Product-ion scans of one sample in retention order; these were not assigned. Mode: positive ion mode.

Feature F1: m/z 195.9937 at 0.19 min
{"peaks": [[113.0834, 13], [119.9526, 44], [121.9682, 23], [125.9653, 19], [126.9737, 28], [137.0837, 22], [144.9844, 27], [149.9634, 50], [150.0570, 34], [167.9741, 32], [172.9775, 100], [178.0497, 58], [179.0950, 25], [190.9905, 28]]}

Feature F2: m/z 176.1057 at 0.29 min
{"peaks": [[82.0532, 45], [83.0617, 12], [86.0247, 6], [88.0221, 23], [94.0539, 15], [95.0617, 21], [108.0696, 12], [120.0568, 6], [134.0731, 47], [135.0794, 100], [136.0838, 6], [150.0568, 22], [153.0914, 5], [176.1058, 66]]}

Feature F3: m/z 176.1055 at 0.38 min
{"peaks": [[82.0539, 36], [83.0616, 6], [88.0229, 26], [93.0459, 10], [94.0537, 8], [95.0619, 17], [108.0699, 22], [116.0720, 6], [130.0341, 5], [134.0714, 44], [135.0793, 100], [150.0549, 30], [153.0910, 7], [176.1056, 69]]}

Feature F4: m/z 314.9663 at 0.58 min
{"peaks": [[90.9489, 14], [136.9549, 7], [139.9572, 16], [157.9680, 23], [201.9555, 35], [206.9625, 23], [217.9510, 25], [219.9704, 15], [229.9508, 46], [230.9596, 8], [255.9302, 27], [273.9402, 100], [274.9485, 18], [291.9508, 42]]}

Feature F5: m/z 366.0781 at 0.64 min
{"peaks": [[90.9775, 8], [106.0420, 6], [170.9155, 6], [185.0418, 68], [186.0472, 8], [188.9245, 59], [203.0526, 100], [204.0297, 38], [246.9560, 8], [264.9226, 12], [282.9304, 45], [308.9122, 8], [326.9220, 11], [344.9336, 8]]}

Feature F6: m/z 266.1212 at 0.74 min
{"peaks": [[95.0869, 6], [147.0439, 54], [148.0490, 8], [173.0144, 8], [186.9926, 3], [204.1018, 100], [205.0044, 3], [205.1056, 14], [216.8927, 3], [219.0182, 10], [234.9042, 3], [244.8859, 10], [245.0000, 3], [263.0068, 14]]}

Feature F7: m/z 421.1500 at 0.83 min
{"peaks": [[78.0272, 2], [137.0486, 8], [153.0563, 4], [181.0396, 16], [196.0604, 60], [197.0655, 3], [224.0351, 4], [224.0555, 100], [225.0629, 15], [226.0623, 2], [242.0461, 2], [242.0695, 12], [252.8369, 3]]}

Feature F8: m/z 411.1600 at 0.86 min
{"peaks": [[77.9829, 5], [91.9244, 4], [156.9625, 5], [411.1623, 100]]}

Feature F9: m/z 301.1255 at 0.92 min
{"peaks": [[87.0455, 6], [101.0613, 9], [102.0928, 23], [139.9861, 6], [163.0433, 6], [166.0497, 54], [173.9053, 6], [301.1252, 100]]}

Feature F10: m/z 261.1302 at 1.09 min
{"peaks": [[76.9802, 4], [83.0503, 6], [86.0973, 18], [87.0450, 12], [111.0452, 9], [155.0704, 72], [156.0747, 7], [173.0833, 30], [181.9905, 6], [199.7876, 6], [237.9107, 10], [261.1310, 100]]}

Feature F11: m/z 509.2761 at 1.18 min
{"peaks": [[111.9187, 6], [112.1137, 37], [129.1389, 50], [364.1226, 37], [435.1992, 29], [492.2545, 12], [509.2743, 100]]}

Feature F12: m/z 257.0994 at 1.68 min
{"peaks": [[77.0707, 2], [85.0297, 2], [85.1026, 4], [87.0453, 5], [97.1024, 2], [138.0565, 4], [155.0715, 3], [166.0521, 22], [215.0952, 3], [216.9839, 3], [234.9903, 20], [257.0995, 100]]}

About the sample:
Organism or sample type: Zea mays
Acquired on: Q-Exactive
Method: Q-Exactive LC-MS/MS
Data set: 3D-Maize I
Repository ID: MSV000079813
